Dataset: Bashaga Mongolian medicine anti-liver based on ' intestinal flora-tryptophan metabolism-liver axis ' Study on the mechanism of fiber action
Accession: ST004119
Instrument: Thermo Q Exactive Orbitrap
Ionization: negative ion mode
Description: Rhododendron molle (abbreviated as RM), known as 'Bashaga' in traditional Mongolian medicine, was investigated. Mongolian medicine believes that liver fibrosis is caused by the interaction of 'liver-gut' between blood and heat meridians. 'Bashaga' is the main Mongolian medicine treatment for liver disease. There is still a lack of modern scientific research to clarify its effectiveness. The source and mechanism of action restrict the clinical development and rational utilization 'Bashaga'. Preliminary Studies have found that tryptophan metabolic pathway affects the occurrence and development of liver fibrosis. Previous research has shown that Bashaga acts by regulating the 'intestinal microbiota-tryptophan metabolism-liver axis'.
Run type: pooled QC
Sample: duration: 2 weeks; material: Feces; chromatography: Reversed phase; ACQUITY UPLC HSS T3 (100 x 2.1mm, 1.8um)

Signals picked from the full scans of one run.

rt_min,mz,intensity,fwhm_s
0.12,309.8562,1.5e5,54
0.12,346.8431,4.4e4,34
0.16,148.9177,7.1e4,54
0.16,348.8590,4.7e4,54
0.20,498.7845,2.2e4,19
0.30,376.7930,3.8e4,48
0.34,209.9182,5.3e4,54
0.34,250.8581,3.4e4,50
0.52,368.7726,4.3e4,45
0.59,197.9057,3.1e4,48
0.59,279.8609,2.8e4,43
0.63,247.8922,1.7e5,54
0.63,102.9475,1.1e5,54
0.63,226.9087,8.0e4,54
0.63,341.8360,7.2e4,52
0.67,116.9231,4.0e4,35
0.67,249.9066,4.0e4,45
0.67,102.9322,2.7e4,39
0.70,246.8951,4.2e4,54
0.74,163.9278,1.3e5,54
0.74,324.8459,1.2e5,52
0.74,245.9031,4.6e4,48
0.77,178.8833,2.7e4,26
0.77,159.9182,2.3e4,28
0.81,216.8804,7.8e4,54
0.85,314.8174,3.3e4,22
0.85,395.7919,2.5e4,17
0.85,245.0429,2.3e4,19
0.88,122.8929,5.2e5,8
0.88,125.8720,3.3e5,9
0.88,307.8558,2.4e5,54
0.95,230.9085,3.1e5,15
0.95,292.8962,2.9e5,6
0.95,136.8905,2.2e5,15
0.95,197.8889,7.8e4,49
0.95,320.8861,5.2e4,58
0.99,304.9078,4.8e5,10
0.99,299.8844,1.9e5,8
0.99,256.9637,1.3e5,8
1.02,389.8864,5.4e5,8
1.02,293.9441,5.1e5,8
1.02,281.9174,4.9e5,8
1.02,298.8836,4.7e5,8
1.02,234.9348,3.9e5,8
1.02,270.9433,3.1e5,8
1.02,344.8892,3.0e5,10
1.02,266.9247,2.8e5,8
1.02,147.9727,2.8e5,12
1.02,458.8694,2.7e5,8
1.02,292.9297,2.7e5,8
1.02,307.9241,2.5e5,8
1.02,236.9321,2.4e5,8
1.02,316.8939,2.3e5,8
1.02,443.9097,2.3e5,8
1.02,321.8982,1.8e5,8
1.02,131.9776,1.7e5,8
1.02,102.9873,5.7e4,12
1.06,131.9833,5.1e5,12
1.06,216.9685,3.5e5,8
1.06,150.9459,2.1e5,10
1.06,276.9138,1.9e5,12
1.06,428.8409,1.8e5,12
1.06,200.9734,1.7e5,8
1.06,306.9085,1.6e5,12
1.09,492.8951,5.4e5,10
1.09,116.9196,5.3e5,15
1.09,100.9323,4.0e5,11
1.09,145.9298,3.0e5,10
1.09,228.9690,2.1e5,12
1.09,158.9707,1.5e5,12
1.09,178.9481,7.5e4,19
1.13,362.9407,4.9e5,11
1.13,248.9601,4.7e5,11
1.13,259.9297,2.7e5,6
1.13,266.9322,9.9e4,13
1.16,145.9486,5.2e5,8
1.16,190.9277,3.6e5,11
1.20,154.0612,5.3e5,13
1.20,173.1035,3.3e5,8
1.20,241.0919,1.4e5,10
1.27,132.0291,5.2e5,10
1.27,125.8719,5.0e5,10
1.27,124.0062,5.0e5,10
1.27,203.9912,4.1e5,6
1.27,289.1405,4.1e5,10
1.27,317.1464,4.1e5,10
1.27,132.8667,4.1e5,6
1.27,269.9414,4.1e5,12
1.27,219.8449,3.9e5,8
1.27,175.0715,3.6e5,12
1.27,134.8638,3.3e5,6
1.27,168.0268,3.0e5,8
1.27,242.0515,2.8e5,10
1.27,154.0168,2.3e5,10
1.27,302.1357,2.3e5,15
1.27,179.8410,2.3e5,8
1.27,259.8161,2.0e5,10
1.27,221.8419,1.9e5,10
1.27,307.1510,1.3e5,10
1.27,159.8591,1.3e5,8
